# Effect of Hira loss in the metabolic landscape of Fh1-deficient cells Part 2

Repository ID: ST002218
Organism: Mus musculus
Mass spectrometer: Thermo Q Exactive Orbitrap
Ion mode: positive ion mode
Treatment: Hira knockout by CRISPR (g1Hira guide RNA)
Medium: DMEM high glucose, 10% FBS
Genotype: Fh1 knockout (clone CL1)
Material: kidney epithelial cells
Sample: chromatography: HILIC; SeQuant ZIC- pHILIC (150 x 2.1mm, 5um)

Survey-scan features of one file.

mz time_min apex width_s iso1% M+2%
72.081 18.78 7.9e5 44 - -
242.878 18.78 1.7e5 40 - -
141.113 18.78 1.4e5 129 - -
168.946 18.80 4.3e5 50 - -
88.076 18.95 6.4e5 51 - -
186.912 18.97 2.6e5 81 - -
184.073 19.00 3.1e5 150 - -
226.904 19.06 2.2e5 53 - -
212.128 19.08 1.5e5 17 - -
202.922 19.08 1.4e5 73 - -
98.984 19.10 8.5e5 27 - -
72.081 19.12 7.5e5 15 - -
180.964 19.12 1.9e5 140 - -
98.984 19.19 7.3e5 5 - -
340.882 19.19 1.4e5 4 - -
186.944 19.23 1.7e5 103 - -
212.063 19.23 1.4e5 6 - -
142.948 19.27 4.3e5 225 - -
158.165 19.30 3.8e5 60 - -
212.066 19.32 1.5e5 5 - -
98.984 19.36 8.2e5 18 - -
72.081 19.36 7.0e5 51 - -
212.106 19.38 4.0e5 83 - -
164.930 19.42 5.0e5 103 - -
300.195 19.42 3.3e5 68 13 -
88.076 19.45 6.9e5 33 - -
114.066 19.45 5.2e5 113 - -
287.149 19.47 2.0e5 193 - -
308.091 19.49 1.7e5 244 - -
831.111 19.49 1.5e5 8 - -
136.076 19.51 9.8e5 553 - -
212.125 19.53 1.7e5 13 - -
98.984 19.57 8.2e5 8 - -
212.081 19.59 1.8e5 55 - -
88.076 19.62 6.0e5 5 - -
212.103 19.70 2.9e5 78 - -
236.113 19.72 1.4e5 214 - -
88.076 19.81 5.8e5 10 - -
136.076 19.87 9.9e5 47 - -
234.918 19.87 5.1e5 5 - -
423.183 19.92 3.0e5 70 - -
88.076 19.94 6.2e5 8 - -
212.084 19.96 4.6e5 241 - -
212.063 19.96 2.2e5 17 - -
315.158 20.04 2.6e5 70 - -
212.081 20.04 1.9e5 123 - -
305.251 20.06 6.7e5 238 - -
114.091 20.09 1.2e6 13 - -
88.076 20.09 6.0e5 15 - -
143.040 20.09 3.8e5 142 - -
98.984 20.11 8.3e5 59 - -
200.172 20.11 3.5e5 219 - -
288.225 20.11 3.3e5 210 - -
270.148 20.17 1.3e5 49 - -
164.067 20.19 3.2e5 160 - -
271.143 20.21 9.6e5 22 8 5
212.128 20.24 1.7e5 51 - -
102.055 20.32 1.5e5 214 - -
88.076 20.34 5.3e5 9 - -
123.040 20.34 4.8e5 160 - -
212.106 20.34 4.3e5 112 - -
382.200 20.34 1.5e5 58 26 -
140.971 20.36 2.8e5 151 - -
212.011 20.36 1.4e5 50 - -
193.095 20.53 2.1e5 37 - -
136.076 20.62 1.0e6 13 - -
111.117 20.62 7.6e5 151 - -
88.076 20.68 4.3e5 8 - -
152.128 20.68 1.9e5 187 - -
139.018 20.77 1.9e5 178 - -
136.076 20.79 9.6e5 10 - -
287.221 20.81 1.6e6 261 - -
88.076 20.85 4.5e5 8 - -
98.984 20.90 7.8e5 17 - -
830.945 20.92 2.4e5 9 - -
831.113 20.94 2.4e5 9 - -
831.363 20.94 1.7e5 9 - -
830.862 20.94 1.4e5 15 161 -
136.076 20.96 9.3e5 124 - -
831.029 20.96 2.9e5 8 - -
831.281 20.96 1.7e5 12 - -
767.181 20.96 1.4e5 9 - -
98.984 20.98 8.3e5 13 - -
212.063 20.98 1.6e5 41 - -
114.091 21.00 1.1e6 60 - -
251.175 21.13 1.8e5 42 - -
406.222 21.13 1.5e5 15 - -
425.214 21.15 1.5e6 14 23 5
329.159 21.15 7.9e5 11 17 -
420.259 21.15 5.4e5 13 22 -
506.296 21.15 2.8e5 10 28 -
361.222 21.17 9.9e5 13 22 -
378.248 21.17 5.8e5 11 23 -
441.188 21.17 2.6e5 13 - -
259.154 21.17 2.4e5 13 - -
448.290 21.17 2.3e5 14 - -
220.133 21.17 1.7e5 23 - -
394.352 21.17 1.4e5 17 - -
434.275 21.17 1.4e5 11 - -
438.379 21.17 1.4e5 13 - -
98.984 21.19 8.3e5 5 - -
310.235 21.22 1.7e5 13 - -
316.248 21.24 1.4e5 8 - -
360.238 21.24 1.4e5 13 - -
247.227 21.26 1.7e5 31 - -
139.003 21.26 1.4e5 26 - -
343.211 21.30 1.2e6 15 24 -
269.138 21.30 1.9e5 14 - -
290.186 21.32 2.3e5 18 - -
388.227 21.34 3.8e5 18 - -
208.170 21.36 6.4e5 19 13 -
258.279 21.36 2.1e5 15 - -
198.185 21.36 1.7e5 27 - -
200.201 21.49 1.7e5 15 - -
831.196 21.51 1.4e5 35 - -
220.169 21.53 2.3e5 21 - -
202.180 21.58 1.8e5 112 - -
228.232 21.60 1.5e5 22 - -
831.030 21.70 1.4e5 8 - -
831.280 21.70 1.4e5 26 - -
830.863 21.73 1.9e5 10 - -
83.060 21.79 1.1e6 42 - -
88.076 21.79 7.4e5 125 - -
831.112 21.85 1.7e5 14 - -
404.187 21.92 6.2e5 34 24 -
372.232 21.96 8.2e5 29 29 5
98.984 21.96 7.8e5 14 - -
114.091 22.05 1.2e6 28 - -
151.032 22.05 6.6e5 29 - -
83.060 22.17 1.2e6 20 - -
98.984 22.19 7.7e5 23 - -
212.106 22.19 3.1e5 36 - -
144.982 22.30 6.6e5 82 - -
114.091 22.34 1.0e6 8 - -
432.201 22.43 1.4e5 45 - -
83.060 22.45 1.3e6 10 - -
114.091 22.45 9.8e5 5 - -
288.149 22.45 4.3e5 33 27 -
431.198 22.49 4.5e5 50 - -
83.060 22.55 1.4e6 15 - -
212.127 22.60 1.5e5 10 - -
212.106 22.64 2.6e5 79 - -
98.984 22.79 7.0e5 22 - -
144.982 22.79 6.4e5 25 - -
358.216 22.79 1.5e5 38 35 -
114.091 22.87 1.1e6 28 - -
144.982 22.96 6.5e5 35 - -
88.076 23.02 6.2e5 5 5 -
326.378 23.02 3.0e5 50 29 -
136.076 23.13 7.8e5 36 - -
214.253 23.13 1.4e5 69 - -
98.984 23.15 7.0e5 23 - -
102.128 23.19 1.2e6 65 - -
83.060 23.36 1.5e6 12 - -
114.091 23.43 1.0e6 20 - -
144.982 23.49 5.8e5 15 - -
111.117 23.51 4.1e5 75 - -
228.268 23.60 9.8e5 31 16 -
304.300 23.60 5.0e5 46 25 -
332.331 23.62 3.8e5 52 - -
114.091 23.71 1.0e6 10 - -
136.076 23.71 7.3e5 34 - -
88.076 23.83 6.2e5 54 - -
144.982 23.85 6.2e5 41 - -
114.091 23.88 1.1e6 13 - -
88.076 24.11 6.0e5 11 - -
88.076 24.22 5.6e5 6 - -
88.076 24.28 5.5e5 5 - -
98.984 24.39 6.3e5 32 - -
144.982 24.39 5.6e5 18 - -
88.076 24.45 6.0e5 15 - -
136.076 24.49 7.3e5 15 - -
102.128 24.54 1.2e6 32 - -
88.076 24.68 6.7e5 8 6 -
144.982 24.71 6.4e5 10 - -
136.076 24.73 7.4e5 8 - -
